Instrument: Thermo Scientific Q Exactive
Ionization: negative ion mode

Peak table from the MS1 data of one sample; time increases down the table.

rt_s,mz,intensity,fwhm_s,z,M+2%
935,524.995,9.5e4,6,-,-
936,307.998,4.5e5,11,-,-
936,141.036,4.5e5,4,-,-
936,140.999,3.7e5,5,-,-
936,598.954,3.5e5,6,-,-
936,201.020,2.3e5,7,-,-
936,224.999,1.4e5,9,-,-
936,181.087,1.2e5,12,-,-
936,156.998,1.1e5,7,-,-
936,720.949,1.1e5,5,-,-
936,263.148,1.0e5,17,-,-
936,590.966,9.5e4,4,-,-
936,129.092,9.2e4,5,-,-
936,463.969,8.3e4,3,-,-
936,516.951,2.1e5,11,-,-
936,606.970,1.7e5,2,-,-
936,265.075,1.6e5,5,-,-
936,494.969,1.3e5,5,-,-
936,802.952,1.3e5,4,-,-
936,183.013,1.2e5,16,-,-
936,442.992,1.2e5,5,-,-
936,508.964,1.1e5,3,-,-
936,524.967,1.0e5,6,-,-
936,267.090,1.0e5,5,-,-
936,140.910,8.7e4,3,-,-
936,565.968,7.5e4,5,-,-
936,340.989,7.1e4,5,-,-
936,117.001,7.1e4,6,-,-
937,120.016,4.1e5,6,-,-
937,166.983,3.6e5,5,-,-
937,180.037,3.2e5,6,-,-
937,236.065,2.6e5,10,-,-
937,197.048,2.4e5,6,-,-
937,576.972,1.5e5,5,-,-
937,186.038,1.4e5,4,-,-
937,76.970,1.1e5,6,-,-
937,638.947,1.1e5,6,-,-
937,262.877,9.3e4,6,-,-
937,146.024,8.7e4,9,-,-
937,248.997,8.5e4,2,-,-
937,215.015,8.2e4,5,-,-
937,557.952,7.4e4,3,-,-
937,130.060,6.9e4,7,-,-
937,72.993,6.2e4,2,-,-
937,105.989,3.3e5,4,-,-
937,185.076,2.0e5,5,-,-
937,227.005,1.7e5,3,-,-
937,98.975,1.3e5,9,-,-
937,74.023,1.0e5,5,-,-
937,101.006,1.0e5,6,-,-
937,235.181,9.9e4,6,-,-
937,283.264,9.0e4,40,-,-
937,239.039,8.4e4,2,-,-
937,123.048,7.8e4,28,-,-
937,556.943,6.6e4,6,-,-
937,412.966,5.9e4,5,-,-
937,483.965,5.8e4,5,-,-
937,245.097,5.8e4,3,-,-
938,114.936,3.3e5,3,-,-
938,305.190,2.2e5,4,-,-
938,100.010,1.7e5,18,-,-
938,118.051,1.6e5,71,-,-
938,387.266,9.0e4,3,-,-
938,258.047,8.6e4,4,-,-
938,87.009,7.5e4,2,-,-
938,222.030,6.4e4,3,-,-
938,106.041,6.3e4,2,-,-
938,212.090,5.0e4,2,-,-
938,123.025,4.7e4,3,-,-
938,140.857,4.5e4,7,-,-
938,434.948,1.9e5,11,-,-
938,104.035,1.4e5,7,-,-
938,704.918,6.3e4,5,-,-
938,125.993,5.2e4,4,-,-
939,196.994,3.4e5,7,-,-
939,147.946,1.3e5,14,-,-
939,140.910,5.4e4,3,-,-
939,141.051,5.1e4,9,-,-
939,428.013,4.7e4,4,-,-
940,260.998,2.3e5,26,-,-
940,116.934,2.9e5,3,-,-
940,141.042,1.9e5,3,-,-
940,232.979,1.2e5,7,-,-
940,293.999,8.1e4,8,-,-
940,344.958,6.7e4,7,-,-
940,117.075,4.9e4,97,-,-
940,257.015,3.9e4,5,-,-
941,381.009,7.2e4,9,-,-
941,93.046,5.8e4,5,-,-
941,320.047,5.1e4,3,-,-
941,173.957,4.6e4,6,-,-
941,411.982,4.5e4,3,-,-
941,174.954,4.2e4,3,-,-
941,172.958,4.5e5,9,-,-
941,224.165,4.3e5,7,1,-
941,141.004,3.9e5,3,-,-
941,154.947,2.0e5,10,-,-
941,235.953,1.9e5,6,-,-
941,278.000,1.7e5,4,-,-
941,313.931,1.2e5,3,-,-
941,148.970,1.0e5,5,-,-
941,162.940,6.9e4,4,-,-
941,355.978,6.3e4,3,-,-
941,232.924,5.6e4,4,-,-
941,136.052,5.4e4,6,-,-
941,140.798,5.2e4,6,-,-
941,117.056,4.3e4,7,-,-
942,105.038,2.4e5,11,-,-
942,270.942,1.9e5,44,-,-
942,99.037,1.2e5,10,-,-
942,147.962,8.6e4,4,-,-
942,622.916,5.8e4,3,-,-
942,101.010,5.1e4,20,-,-
942,196.025,4.9e4,3,-,-
942,200.023,4.8e4,6,-,-
942,119.947,4.5e4,4,-,-
942,365.031,4.0e4,7,-,-
942,101.981,3.5e5,4,-,-
942,138.019,2.3e5,16,-,-
942,141.036,2.2e5,3,-,-
942,141.041,1.5e5,7,-,-
942,258.986,1.5e5,13,-,-
942,158.989,8.7e4,41,-,-
942,82.003,8.0e4,6,-,-
942,126.950,4.9e4,7,-,-
943,352.945,2.2e5,13,-,-
943,126.950,5.2e4,15,-,-
944,176.983,4.3e5,25,-,-
944,135.971,1.0e5,8,-,-
944,155.065,6.8e4,17,-,-
944,85.999,1.8e5,7,-,-
944,299.006,1.3e5,35,-,-
944,76.970,1.3e5,13,-,-
944,99.926,1.2e5,3,-,-
944,156.944,4.6e4,5,-,-
944,234.976,4.3e4,5,-,-
944,474.940,4.2e4,15,-,-
945,236.953,2.8e5,5,-,-
945,117.929,2.3e5,14,-,-
945,114.934,1.3e5,12,-,-
945,104.035,1.1e5,3,-,-
945,160.935,1.1e5,6,-,-
945,115.921,1.1e5,10,-,-
945,132.923,9.1e4,9,-,-
945,98.975,9.1e4,12,-,-
945,195.905,7.7e4,3,-,-
945,352.006,5.3e4,26,-,-
945,183.004,4.1e4,7,-,-
945,159.939,8.6e4,8,-,-
946,255.233,1.9e5,148,1,-
946,188.939,6.7e4,41,-,-
946,262.955,6.6e4,15,-,-
946,118.927,5.6e4,7,-,-
946,313.171,5.1e4,25,-,-
946,104.035,1.2e5,69,-,-
946,143.071,4.1e4,5,-,-
946,174.934,4.0e4,10,-,-
947,130.060,5.1e4,7,-,-
948,186.103,9.6e4,39,-,-
948,392.938,5.9e4,23,-,-
948,389.291,5.8e4,10,-,-
948,144.975,1.0e5,30,-,-
948,458.909,4.3e4,26,-,-
949,77.015,4.3e4,6,-,-
949,113.024,4.0e4,8,-,-
949,283.028,6.6e4,20,-,-
949,134.973,4.8e4,17,-,-
950,223.127,1.1e5,3,-,-
951,141.967,5.6e4,3,-,-
951,98.975,4.2e4,4,-,-
951,143.991,3.5e5,8,-,-
951,100.985,1.4e5,37,-,-
952,125.900,3.0e5,59,-,-
952,188.905,6.2e4,34,-,-
952,141.036,1.1e5,8,-,-
952,162.960,9.9e4,46,-,-
952,77.015,5.1e4,4,-,-
953,125.899,2.2e5,54,-,-
953,141.004,2.1e5,4,-,-
954,141.072,5.5e4,4,-,-
955,147.022,5.2e4,7,-,-
956,294.903,6.1e4,42,-,-
956,121.014,4.1e4,10,-,-
957,400.868,4.4e4,12,-,-
958,143.991,3.3e5,58,-,-
958,140.999,6.9e4,2,-,-
958,256.995,4.1e4,50,-,-
958,130.060,4.0e4,9,-,-
958,183.069,5.0e4,122,-,-
958,367.047,4.4e4,74,-,-
958,77.015,4.0e4,5,-,-
959,116.934,4.2e5,135,-,-
959,127.897,1.0e5,55,-,-
959,147.022,5.5e4,10,-,-
961,141.966,5.9e4,10,-,-
961,228.932,8.7e4,44,-,-
961,211.882,6.3e4,25,-,-
961,77.015,4.6e4,2,-,-
962,76.970,1.1e5,8,-,-
962,155.065,6.4e4,8,-,-
964,141.029,8.9e4,4,-,-
964,77.015,5.1e4,3,-,-
965,145.970,7.8e4,59,-,-
965,141.036,5.3e4,12,-,-
965,147.023,6.1e4,8,-,-
967,365.051,9.6e4,91,-,-
967,310.935,8.6e4,47,-,-
967,217.836,6.5e4,42,-,-
967,376.906,5.4e4,35,-,-
967,334.896,4.7e4,36,-,-
968,101.981,1.3e5,56,-,-
968,135.895,5.0e4,33,-,-
971,96.960,1.0e5,83,-,-
971,116.972,8.5e4,18,-,-
971,136.892,1.4e5,30,-,-
971,131.035,5.9e4,88,-,-
973,146.909,6.2e4,25,-,-
974,162.893,4.8e4,51,-,-
975,147.022,5.7e4,12,-,-
978,98.972,1.5e5,35,-,-
978,270.003,3.6e5,117,1,-
978,215.837,1.4e5,45,-,-
979,155.065,6.4e4,12,-,-
981,140.964,3.7e5,4,-,-
984,140.964,3.4e5,7,-,-
984,241.012,4.9e4,65,-,-
985,239.040,1.9e5,24,-,-
986,155.065,7.8e4,13,-,-
990,140.963,2.6e5,3,-,-
993,140.963,2.5e5,4,-,-
997,141.070,2.4e5,9,-,-
997,140.964,2.1e5,7,-,-
997,271.998,1.4e5,116,-,-
999,155.065,7.1e4,6,-,-
1002,147.023,5.5e4,12,-,-
1003,156.998,8.6e4,63,-,-
1005,141.070,1.9e5,7,-,-
1007,155.065,6.9e4,3,-,-
1008,156.998,9.3e4,5,-,-
1008,146.908,5.5e4,15,-,-
1010,140.964,1.5e5,3,-,-
1010,121.014,4.0e4,36,-,-
1012,147.023,6.0e4,10,-,-
1012,141.070,1.8e5,11,-,-
1012,156.998,9.0e4,4,-,-
1013,282.958,4.8e4,51,-,-
1015,156.998,9.9e4,4,-,-
1015,140.963,1.7e5,7,-,-
1017,76.970,1.6e5,55,-,-
1019,140.964,1.7e5,9,-,-
1020,156.998,1.1e5,5,-,-
1020,155.065,6.7e4,11,-,-
1020,260.976,4.4e4,48,-,-
1022,146.909,6.0e4,25,-,-
1025,155.065,6.4e4,7,-,-
1027,154.941,4.0e4,14,-,-
1030,147.022,5.1e4,5,-,-
1030,140.963,1.4e5,17,-,-
1032,155.065,6.0e4,6,-,-
1032,211.882,4.8e4,43,-,-
1032,147.022,5.9e4,12,-,-
1038,141.070,1.4e5,5,-,-
1038,155.063,4.2e4,11,-,-
1039,313.931,1.9e5,39,-,-
1040,155.065,5.6e4,6,-,-
1042,146.909,5.3e4,18,-,-
1045,140.963,1.2e5,6,-,-
1046,277.089,3.9e4,24,-,-
1047,104.035,4.5e4,18,-,-
1048,155.065,8.2e4,8,-,-
1049,140.964,1.1e5,9,-,-
1049,221.030,4.0e4,36,-,-
1050,131.035,7.3e4,5,-,-
1051,155.065,9.8e4,6,-,-
1052,195.086,8.7e4,38,-,-
1052,178.059,5.7e4,31,-,-
1052,93.046,5.2e4,34,-,-
1053,174.101,1.4e5,33,-,-
1053,175.108,4.1e4,29,-,-
1054,104.035,5.3e4,6,-,-
1054,255.107,3.4e5,32,1,-
1054,141.070,1.1e5,5,-,-
1054,187.128,1.1e5,22,-,-
1054,369.198,7.1e4,24,-,-
1054,347.216,6.5e4,21,-,-
1055,145.154,2.1e5,6,-,-
1055,147.023,4.6e4,9,-,-
1057,156.078,2.2e5,33,-,-
1057,156.998,1.2e5,35,-,-
1057,217.058,1.2e5,40,1,-
1057,104.035,5.7e4,6,-,-
1057,155.065,1.0e5,17,-,-
1057,131.035,7.4e4,7,-,-
1057,398.123,4.4e4,52,-,-
1057,313.186,4.0e4,26,-,-
1058,196.994,2.3e5,71,-,-
1058,173.031,1.2e5,6,-,-
1058,140.963,1.1e5,6,-,-
1058,154.940,4.5e4,26,-,-
1059,146.095,1.3e5,29,-,-
1060,227.101,3.9e5,34,-,-
1060,320.047,1.4e5,76,-,-
1060,258.082,1.2e5,34,-,-
1060,141.070,1.1e5,4,-,-
1060,341.192,9.1e4,26,-,-
1060,319.063,7.3e4,29,-,-
1060,230.076,1.7e5,28,-,-
1061,185.090,6.0e4,29,-,-
1062,131.035,7.2e4,7,-,-
1062,241.086,1.1e5,30,-,-
1062,173.032,8.8e4,8,-,-
1062,236.100,6.9e4,36,-,-
1063,141.071,1.0e5,7,-,-
1063,173.177,1.0e5,7,-,-
1063,248.072,5.5e4,60,-,-
1063,104.035,4.9e4,4,-,-
1064,156.998,1.2e5,36,-,-
1065,145.154,2.3e5,11,-,-
1065,140.964,8.9e4,8,-,-
1065,271.081,6.3e4,69,-,-
1067,104.035,4.5e4,6,-,-
1070,140.964,7.3e4,13,-,-
1070,173.033,6.1e4,6,-,-
1071,145.042,1.7e5,16,-,-
1071,154.940,4.0e4,3,-,-
1072,173.176,8.3e4,14,-,-
1072,293.063,6.8e4,61,-,-
1074,141.070,9.7e4,14,-,-
1074,155.063,4.3e4,32,-,-
1077,104.035,4.0e4,8,-,-
1079,155.065,5.5e4,6,-,-
1082,265.057,8.7e4,70,-,-
1084,141.071,7.3e4,2,-,-
1089,145.042,1.0e5,10,-,-
1089,155.065,4.4e4,6,-,-
1091,145.154,9.4e4,10,-,-
1091,141.071,7.9e4,5,-,-
1091,173.177,4.0e4,13,-,-
1095,187.128,6.2e4,12,-,-
1097,145.042,7.8e4,6,-,-
1097,355.978,6.9e4,102,1,-
1097,279.997,4.1e4,110,-,-
1097,96.939,6.3e4,12,-,-
1100,96.939,6.4e4,10,-,-
1103,140.964,7.0e4,7,-,-
1103,145.042,6.4e4,7,-,-
1104,97.000,7.3e4,16,-,-
1107,141.070,7.2e4,10,-,-
1109,140.963,6.8e4,6,-,-
1109,154.940,4.2e4,12,-,-
1112,141.070,6.0e4,12,-,-
1112,279.000,5.5e4,109,-,-
1115,97.000,8.0e4,9,-,-
1115,141.070,6.5e4,10,-,-
1116,214.131,5.8e4,11,-,-
1117,145.042,4.7e4,9,-,-
1118,96.939,8.3e4,7,-,-
1118,154.940,4.1e4,13,-,-
1121,97.000,7.4e4,4,-,-
1123,140.963,4.6e4,8,-,-
1127,97.000,8.9e4,12,-,-
1127,141.070,5.7e4,9,-,-
1127,155.063,3.9e4,9,-,-
1130,96.960,4.2e4,3,-,-
1138,96.961,4.7e4,2,-,-
